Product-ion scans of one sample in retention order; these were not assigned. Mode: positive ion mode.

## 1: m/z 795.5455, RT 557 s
         M/Z    rel. int.
     795.541          100

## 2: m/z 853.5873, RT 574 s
         M/Z    rel. int.
     853.582          100

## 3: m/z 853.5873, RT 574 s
         M/Z    rel. int.
     853.582          100
     853.787            3

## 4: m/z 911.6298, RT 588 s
         M/Z    rel. int.
     911.624          100
     911.776            4
     911.850            4

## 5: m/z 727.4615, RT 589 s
         M/Z    rel. int.
     727.458          100

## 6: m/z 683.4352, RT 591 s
         M/Z    rel. int.
     683.431          100

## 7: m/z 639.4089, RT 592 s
         M/Z    rel. int.
     639.406          100

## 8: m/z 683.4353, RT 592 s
         M/Z    rel. int.
     683.431          100
     683.531            4
     683.577            3

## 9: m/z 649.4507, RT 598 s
         M/Z    rel. int.
     648.441            1
     649.447          100

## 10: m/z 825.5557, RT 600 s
         M/Z    rel. int.
     825.551          100

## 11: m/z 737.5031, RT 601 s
         M/Z    rel. int.
     737.499          100

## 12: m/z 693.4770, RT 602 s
         M/Z    rel. int.
     693.473          100

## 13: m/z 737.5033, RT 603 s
         M/Z    rel. int.
     737.499          100
     737.614            3
     737.662            3

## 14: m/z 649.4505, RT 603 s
         M/Z    rel. int.
     649.448          100

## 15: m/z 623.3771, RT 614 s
         M/Z    rel. int.
     623.374          100

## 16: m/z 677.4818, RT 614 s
         M/Z    rel. int.
     677.478          100

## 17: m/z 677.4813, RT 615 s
         M/Z    rel. int.
     677.478          100
     677.577            3
     677.621            3

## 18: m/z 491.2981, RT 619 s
         M/Z    rel. int.
     365.156            1
     491.296          100

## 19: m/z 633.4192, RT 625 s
         M/Z    rel. int.
     633.414          100

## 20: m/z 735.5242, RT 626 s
         M/Z    rel. int.
     735.520          100

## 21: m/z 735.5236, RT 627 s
         M/Z    rel. int.
     735.520          100

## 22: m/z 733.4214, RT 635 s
         M/Z    rel. int.
      53.040            7
      63.924            7
      76.088            8
      95.076            9
     108.109           10
     125.095            9
     135.137            7
     178.106            7
     194.095           16
     237.113          100
     260.187            8
     277.214           19
     309.965            7
     312.295           13
     317.199           13
     319.216            9
     330.010            8
     362.139           28
     377.154            8
     430.298            8
     487.256           22
     522.858            8

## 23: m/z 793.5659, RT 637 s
         M/Z    rel. int.
     793.562          100
     793.688            3
     793.744            3

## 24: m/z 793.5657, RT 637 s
         M/Z    rel. int.
     793.562          100
     793.686            4
     793.746            4

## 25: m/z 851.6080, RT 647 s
         M/Z    rel. int.
     851.604          100

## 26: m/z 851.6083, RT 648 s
         M/Z    rel. int.
     851.605          100

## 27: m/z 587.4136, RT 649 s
         M/Z    rel. int.
     587.411          100

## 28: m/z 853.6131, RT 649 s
         M/Z    rel. int.
     851.604          100
     853.609           81

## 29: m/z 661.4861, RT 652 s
         M/Z    rel. int.
     661.485          100

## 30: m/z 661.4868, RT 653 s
         M/Z    rel. int.
     661.484          100

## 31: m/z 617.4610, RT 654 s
         M/Z    rel. int.
     617.458          100

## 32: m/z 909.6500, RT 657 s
         M/Z    rel. int.
     909.646          100
     909.800            3
     909.871            3

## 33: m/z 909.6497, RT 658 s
         M/Z    rel. int.
     909.646          100
     909.799            3
     909.871            3

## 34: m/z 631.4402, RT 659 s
         M/Z    rel. int.
     631.437          100

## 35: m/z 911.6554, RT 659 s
         M/Z    rel. int.
     909.645          100
     909.798            3
     909.870            3
     911.651           64

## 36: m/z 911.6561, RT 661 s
         M/Z    rel. int.
     909.645          100
     909.796            4
     911.651           87

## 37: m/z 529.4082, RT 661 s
         M/Z    rel. int.
     529.406          100

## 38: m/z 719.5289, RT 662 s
         M/Z    rel. int.
     719.525          100

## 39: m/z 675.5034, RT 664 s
         M/Z    rel. int.
     675.499          100
     675.643            3

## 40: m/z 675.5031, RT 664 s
         M/Z    rel. int.
     675.500          100

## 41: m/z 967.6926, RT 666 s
         M/Z    rel. int.
     967.685          100
     967.853            4
     967.931            4

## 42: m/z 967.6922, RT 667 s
         M/Z    rel. int.
     967.687          100
     967.853            5
     967.933            4

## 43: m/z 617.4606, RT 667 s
         M/Z    rel. int.
     616.446            7
     617.457          100
     617.542            3
     617.582            3

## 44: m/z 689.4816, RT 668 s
         M/Z    rel. int.
     688.506            6
     689.478          100

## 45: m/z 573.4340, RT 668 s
         M/Z    rel. int.
     573.431          100

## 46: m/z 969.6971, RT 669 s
         M/Z    rel. int.
     967.687          100
     967.851            6
     967.933            4
     969.692           62

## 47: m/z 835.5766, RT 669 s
         M/Z    rel. int.
     835.572          100
     835.707            4
     835.770            3

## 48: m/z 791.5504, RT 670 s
         M/Z    rel. int.
     791.547          100
     791.674            3
     791.728            3

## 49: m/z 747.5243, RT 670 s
         M/Z    rel. int.
     747.520          100
     747.635            3
     747.685            3

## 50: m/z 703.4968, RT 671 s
         M/Z    rel. int.
     703.494          100

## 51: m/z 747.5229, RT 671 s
         M/Z    rel. int.
     747.519          100

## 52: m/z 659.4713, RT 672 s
         M/Z    rel. int.
     309.278            2
     659.468          100

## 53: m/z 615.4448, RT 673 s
         M/Z    rel. int.
     615.442          100

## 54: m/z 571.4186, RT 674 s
         M/Z    rel. int.
     571.416          100
     571.527            3

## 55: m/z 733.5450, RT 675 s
         M/Z    rel. int.
     733.541          100
     733.657            3
     733.703            3

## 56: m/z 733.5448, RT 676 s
         M/Z    rel. int.
     733.541          100

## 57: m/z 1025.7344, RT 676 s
         M/Z    rel. int.
    1025.728          100
    1025.910            5
    1025.996            4

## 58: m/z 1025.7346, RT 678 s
         M/Z    rel. int.
    1025.729          100
    1025.911            4
    1025.996            4

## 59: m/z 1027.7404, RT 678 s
         M/Z    rel. int.
    1025.729          100
    1027.734           65

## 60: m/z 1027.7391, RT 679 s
         M/Z    rel. int.
    1025.729          100
    1025.912            4
    1025.997            4
    1027.734           62

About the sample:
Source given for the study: environmental samples
Instrument: LTQ Orbitrap Elite
Study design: Coastal water and aerosol were sampled near a polluted river mouth and a reference pier to test whether coastal water pollution transfers to the air in sea spray aerosol. Non-targeted LC-MS/MS profiled dissolved organic matter in water and aerosol extracts from several sites.
Preparation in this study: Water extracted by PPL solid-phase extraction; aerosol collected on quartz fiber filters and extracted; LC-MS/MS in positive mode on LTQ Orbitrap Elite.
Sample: setting: river water (Tijuana River); material: seawater or river water; latitude and longitude as deposited: 32.55 N, 117.08 W; extract: PPL solid-phase extraction; method: LC-MS/MS positive mode, LTQ Orbitrap Elite; site: Tijuana River
Dataset: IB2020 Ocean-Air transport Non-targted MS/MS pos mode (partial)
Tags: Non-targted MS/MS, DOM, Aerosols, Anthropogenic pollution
